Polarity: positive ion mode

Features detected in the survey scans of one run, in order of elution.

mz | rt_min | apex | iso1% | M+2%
100.013 | 9.94 | 9.1e0 | - | -
110.521 | 9.94 | 6.9e0 | - | -
131.967 | 9.94 | 5.1e0 | - | -
143.962 | 9.94 | 2.0e1 | - | -
169.978 | 9.94 | 1.4e1 | - | -
101.069 | 9.94 | 6.1e0 | - | -
523.263 | 9.94 | 3.0e0 | - | -
154.992 | 9.95 | 2.0e1 | - | -
112.961 | 9.95 | 1.8e1 | - | -
303.889 | 9.95 | 1.0e1 | - | -
140.959 | 9.98 | 8.4e0 | - | -
147.974 | 9.98 | 6.1e0 | - | -
160.983 | 9.98 | 3.0e0 | - | -
415.216 | 9.99 | 2.0e1 | - | -
114.972 | 9.99 | 7.1e0 | - | -
183.084 | 10.00 | 1.1e1 | - | -
101.510 | 10.00 | 4.1e0 | - | -
187.937 | 10.01 | 3.0e0 | - | -
112.957 | 10.02 | 1.2e1 | - | -
117.959 | 10.02 | 1.0e1 | - | -
163.997 | 10.03 | 5.1e0 | - | -
137.963 | 10.04 | 5.1e0 | - | -
176.978 | 10.05 | 7.6e0 | - | -
113.015 | 10.07 | 1.5e1 | - | -
102.087 | 10.07 | 3.0e0 | - | -
154.988 | 10.08 | 1.9e1 | - | -
112.518 | 10.08 | 1.4e1 | - | -
254.918 | 10.08 | 5.1e0 | - | -
100.015 | 10.10 | 9.1e0 | - | -
111.983 | 10.11 | 2.4e1 | - | -
111.522 | 10.11 | 2.2e1 | - | -
100.963 | 10.11 | 5.1e0 | - | -
184.991 | 10.12 | 2.1e1 | - | -
112.965 | 10.12 | 1.6e1 | - | -
154.994 | 10.14 | 1.9e1 | - | -
171.995 | 10.14 | 1.4e1 | - | -
129.951 | 10.14 | 6.6e0 | - | -
191.187 | 10.15 | 7.3e0 | - | -
160.968 | 10.15 | 4.1e0 | - | -
143.961 | 10.16 | 1.8e1 | - | -
149.950 | 10.16 | 5.1e0 | - | -
367.150 | 10.16 | 3.1e1 | - | -
126.960 | 10.16 | 5.1e0 | - | -
368.153 | 10.17 | 2.1e1 | - | -
309.212 | 10.17 | 6.0e0 | - | -
102.509 | 10.17 | 4.1e0 | - | -
699.356 | 10.18 | 3.6e1 | - | -
660.362 | 10.18 | 1.8e1 | - | -
223.985 | 10.18 | 9.1e0 | - | -
110.520 | 10.18 | 9.1e0 | - | -
262.220 | 10.18 | 7.0e0 | - | -
365.643 | 10.18 | 3.0e0 | - | -
346.299 | 10.19 | 2.7e1 | - | -
130.005 | 10.19 | 9.1e0 | - | -
391.302 | 10.19 | 4.1e0 | - | -
136.128 | 10.19 | 3.0e0 | - | -
145.981 | 10.20 | 4.1e0 | - | -
733.269 | 10.21 | 7.1e0 | - | -
142.959 | 10.21 | 5.2e0 | - | -
102.010 | 10.21 | 5.1e0 | - | -
731.298 | 10.22 | 3.4e1 | - | -
366.150 | 10.22 | 2.1e1 | - | -
111.113 | 10.22 | 4.1e0 | - | -
101.075 | 10.22 | 7.1e0 | - | -
741.317 | 10.22 | 4.0e0 | - | -
659.367 | 10.23 | 3.8e1 | - | -
367.144 | 10.23 | 3.5e1 | - | -
139.990 | 10.23 | 3.0e1 | - | -
241.890 | 10.23 | 1.8e1 | - | -
137.991 | 10.23 | 3.0e0 | - | -
261.227 | 10.24 | 1.7e1 | - | -
241.883 | 10.24 | 1.6e1 | - | -
149.955 | 10.24 | 6.1e0 | - | -
575.238 | 10.24 | 4.1e0 | - | -
140.997 | 10.26 | 1.7e1 | - | -
236.939 | 10.26 | 9.1e0 | - | -
110.521 | 10.27 | 1.0e1 | - | -
195.994 | 10.27 | 4.1e0 | - | -
143.964 | 10.27 | 2.6e1 | - | -
335.257 | 10.28 | 1.7e1 | - | -
125.961 | 10.28 | 4.1e0 | - | -
115.965 | 10.30 | 2.0e1 | - | -
137.991 | 10.30 | 3.0e0 | - | -
101.009 | 10.30 | 3.0e0 | - | -
476.290 | 10.32 | 2.9e1 | - | -
110.519 | 10.32 | 7.1e0 | - | -
141.963 | 10.33 | 4.2e1 | - | -
116.987 | 10.33 | 3.0e0 | - | -
337.241 | 10.33 | 1.2e1 | - | -
141.002 | 10.33 | 1.1e1 | - | -
155.976 | 10.33 | 6.1e0 | - | -
130.004 | 10.33 | 5.5e0 | - | -
109.026 | 10.33 | 3.7e0 | - | -
109.526 | 10.33 | 3.0e0 | - | -
184.984 | 10.34 | 2.1e1 | - | -
157.998 | 10.34 | 1.5e1 | - | -
112.521 | 10.34 | 1.3e1 | - | -
569.258 | 10.34 | 6.1e0 | - | -
660.360 | 10.35 | 1.1e1 | - | -
254.926 | 10.35 | 6.1e0 | - | -
476.281 | 10.36 | 4.1e1 | - | -
102.127 | 10.36 | 6.1e0 | - | -
113.521 | 10.37 | 3.0e0 | - | -
113.012 | 10.38 | 1.2e1 | - | -
159.967 | 10.38 | 1.8e1 | - | -
452.243 | 10.38 | 4.1e0 | - | -
519.329 | 10.40 | 3.5e1 | - | -
102.511 | 10.41 | 3.0e0 | - | -
165.989 | 10.42 | 9.1e0 | - | -
100.014 | 10.42 | 8.1e0 | - | -
498.318 | 10.44 | 9.1e0 | - | -
659.369 | 10.44 | 3.4e1 | - | -
115.969 | 10.44 | 2.5e1 | - | -
571.245 | 10.44 | 1.5e1 | - | -
158.007 | 10.44 | 1.5e1 | - | -
258.889 | 10.44 | 1.3e1 | - | -
696.410 | 10.44 | 1.1e1 | - | -
110.522 | 10.44 | 1.0e1 | - | -
705.838 | 10.44 | 1.0e1 | - | -
101.013 | 10.44 | 3.0e0 | - | -
355.273 | 10.45 | 1.0e1 | - | -
169.982 | 10.46 | 1.3e1 | - | -
101.509 | 10.46 | 6.1e0 | - | -
335.264 | 10.47 | 3.9e1 | - | -
515.322 | 10.47 | 2.1e1 | - | -
127.967 | 10.48 | 4.1e0 | - | -
700.368 | 10.49 | 2.5e1 | - | -
100.015 | 10.49 | 7.1e0 | - | -
138.988 | 10.49 | 4.1e0 | - | -
497.312 | 10.49 | 3.9e1 | - | -
309.207 | 10.49 | 1.4e1 | - | -
520.289 | 10.50 | 2.6e1 | - | -
677.375 | 10.50 | 2.1e1 | - | -
660.370 | 10.50 | 1.4e1 | - | -
112.966 | 10.50 | 1.2e1 | - | -
149.126 | 10.50 | 4.1e0 | - | -
366.154 | 10.51 | 2.1e1 | - | -
144.991 | 10.51 | 4.1e0 | - | -
477.278 | 10.53 | 2.7e1 | - | -
111.980 | 10.53 | 1.6e1 | - | -
728.295 | 10.53 | 9.1e0 | - | -
516.327 | 10.53 | 6.6e0 | - | -
169.987 | 10.54 | 1.0e1 | - | -
113.015 | 10.54 | 1.5e1 | - | -
117.965 | 10.54 | 1.5e1 | - | -
158.000 | 10.54 | 1.4e1 | - | -
172.001 | 10.54 | 1.2e1 | - | -
258.889 | 10.54 | 8.1e0 | - | -
101.510 | 10.54 | 5.1e0 | - | -
112.960 | 10.55 | 1.8e1 | - | -
286.624 | 10.57 | 9.1e0 | - | -
114.011 | 10.57 | 3.0e0 | - | -
241.889 | 10.58 | 2.7e1 | - | -
184.988 | 10.58 | 2.4e1 | - | -
156.972 | 10.59 | 1.2e1 | - | -
304.891 | 10.59 | 3.0e0 | - | -
143.963 | 10.60 | 2.1e1 | - | -
140.998 | 10.60 | 1.7e1 | - | -
367.644 | 10.60 | 9.1e0 | - | -
468.309 | 10.60 | 5.1e0 | - | -
213.145 | 10.60 | 4.1e0 | - | -
700.372 | 10.61 | 1.2e1 | - | -
182.997 | 10.61 | 9.9e0 | - | -
130.006 | 10.61 | 9.1e0 | - | -
813.179 | 10.61 | 3.0e0 | - | -
149.024 | 10.61 | 3.0e0 | - | -
111.524 | 10.62 | 2.0e1 | - | -
117.936 | 10.62 | 6.1e0 | - | -
101.009 | 10.63 | 9.9e0 | - | -
101.073 | 10.63 | 9.1e0 | - | -
182.191 | 10.63 | 6.0e0 | - | -
113.015 | 10.65 | 1.4e1 | - | -
140.997 | 10.65 | 1.5e1 | - | -
169.981 | 10.65 | 1.4e1 | - | -
241.891 | 10.66 | 2.0e1 | - | -
100.012 | 10.66 | 8.7e0 | - | -
102.094 | 10.66 | 3.0e0 | - | -
367.147 | 10.67 | 1.4e1 | - | -
142.952 | 10.67 | 3.4e0 | - | -
159.963 | 10.68 | 1.3e1 | - | -
117.960 | 10.68 | 8.1e0 | - | -
115.965 | 10.69 | 2.4e1 | - | -
112.514 | 10.69 | 1.3e1 | - | -
143.002 | 10.69 | 5.1e0 | - | -
109.027 | 10.69 | 3.0e0 | - | -
731.289 | 10.70 | 2.1e1 | - | -
366.148 | 10.70 | 9.1e0 | - | -
111.521 | 10.71 | 2.9e1 | - | -
140.961 | 10.71 | 8.6e0 | - | -
639.177 | 10.71 | 3.0e0 | - | -
102.508 | 10.71 | 3.0e0 | - | -
112.965 | 10.73 | 1.4e1 | - | -
171.986 | 10.73 | 1.0e1 | - | -
286.127 | 10.73 | 5.1e0 | - | -
114.013 | 10.73 | 4.1e0 | - | -
515.321 | 10.74 | 1.0e1 | - | -
138.976 | 10.74 | 6.1e0 | - | -
137.959 | 10.74 | 3.0e0 | - | -
108.965 | 10.74 | 3.0e0 | - | -
110.017 | 10.75 | 3.1e1 | - | -
